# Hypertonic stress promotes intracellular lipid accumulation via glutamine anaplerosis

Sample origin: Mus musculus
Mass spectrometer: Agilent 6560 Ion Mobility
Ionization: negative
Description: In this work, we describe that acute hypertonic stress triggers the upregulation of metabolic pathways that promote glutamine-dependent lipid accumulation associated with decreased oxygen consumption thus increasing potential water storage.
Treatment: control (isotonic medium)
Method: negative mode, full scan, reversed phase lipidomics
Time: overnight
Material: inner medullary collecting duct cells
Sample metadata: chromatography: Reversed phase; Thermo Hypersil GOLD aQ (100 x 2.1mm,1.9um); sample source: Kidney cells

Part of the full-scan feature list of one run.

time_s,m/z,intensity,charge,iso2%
789,955.551,6.3e4,1,19
791,621.582,6.4e4,1,13
791,581.526,6.3e4,-,-
791,832.571,3.3e4,1,-
792,666.509,2.9e4,-,-
793,701.526,8.7e4,1,20
793,1410.844,6.3e4,1,38
794,880.606,3.5e5,1,17
794,792.554,2.8e5,1,17
794,875.565,9.1e4,1,18
794,842.591,5.1e4,1,20
794,906.620,2.9e4,1,-
794,1436.860,2.8e4,1,38
794,858.587,2.4e4,-,-
795,762.565,3.1e6,1,12
795,854.591,1.1e6,1,16
795,788.581,9.3e5,1,14
795,834.527,5.4e4,1,-
795,1480.126,4.6e4,1,-
795,1572.152,3.5e4,1,76
795,1506.140,3.1e4,1,-
795,826.593,3.1e4,-,-
795,640.624,2.6e4,1,-
796,766.539,4.1e6,1,12
796,733.546,1.8e5,1,14
796,1484.102,1.0e5,1,46
796,1534.090,5.7e4,1,-
796,1510.117,4.4e4,1,-
796,837.551,3.6e4,-,-
796,1576.136,3.5e4,1,60
796,800.577,3.2e4,-,-
797,759.562,6.9e4,-,-
797,1500.098,4.7e4,1,-
797,1496.121,4.0e4,1,45
798,1526.114,2.4e5,1,47
798,1522.139,1.5e5,1,46
798,1548.154,8.6e4,1,49
798,1552.130,4.9e4,1,52
798,901.580,4.7e4,1,18
798,1614.164,4.5e4,1,-
798,690.507,2.6e4,1,-
799,778.560,1.8e6,1,12
799,1538.135,2.1e5,1,46
800,872.562,9.8e4,1,-
801,804.577,1.4e7,1,12
801,1564.152,8.6e5,1,49
801,863.565,8.4e5,1,14
801,1623.139,6.0e4,1,52
801,1450.083,2.5e4,1,48
803,716.523,2.6e6,1,10
803,774.544,3.8e5,-,-
803,1476.098,2.8e5,1,43
803,584.525,6.9e4,1,-
803,1534.119,3.5e4,1,-
803,1434.066,2.8e4,1,-
803,654.531,2.4e4,1,-
804,1590.166,4.7e5,1,51
804,1460.082,2.9e4,1,48
805,1502.114,2.4e5,1,47
805,686.512,4.0e4,1,-
805,1649.154,3.7e4,1,54
806,830.591,6.0e6,1,13
806,742.539,1.9e6,1,15
806,775.550,4.6e5,-,-
806,1616.181,1.4e5,1,51
806,1529.131,9.1e4,1,18
807,775.592,3.0e5,1,-
807,898.578,5.8e4,1,21
807,664.513,5.5e4,1,-
807,1536.138,4.9e4,-,-
808,1327.076,6.6e4,-,-
808,801.607,5.8e4,1,17
809,1318.065,2.6e4,1,-
810,1382.117,5.9e5,1,41
810,1356.102,4.9e5,1,39
810,1294.065,4.1e5,1,37
811,596.531,2.5e7,-,-
811,1302.070,3.1e5,1,-
811,1268.049,2.6e5,1,36
811,1328.085,1.4e5,1,53
811,1314.089,2.4e4,1,46
812,597.531,2.3e7,1,4
812,550.520,3.9e6,1,7
812,248.972,1.8e5,1,-
812,1148.051,1.1e5,1,32
813,754.544,2.9e4,-,-
813,1320.078,2.8e4,-,-
814,1276.054,3.5e5,1,40
814,586.497,1.9e5,1,39
814,613.516,1.8e5,1,10
814,1408.131,4.3e4,1,49
814,1366.119,3.2e4,1,40
815,724.528,7.2e5,1,-
815,1304.079,1.3e5,1,29
815,165.019,6.7e4,-,-
816,801.575,1.5e5,1,-
817,812.574,1.3e5,1,-
817,864.608,1.3e5,1,-
817,792.565,8.7e4,1,-
817,1340.084,3.6e4,1,46
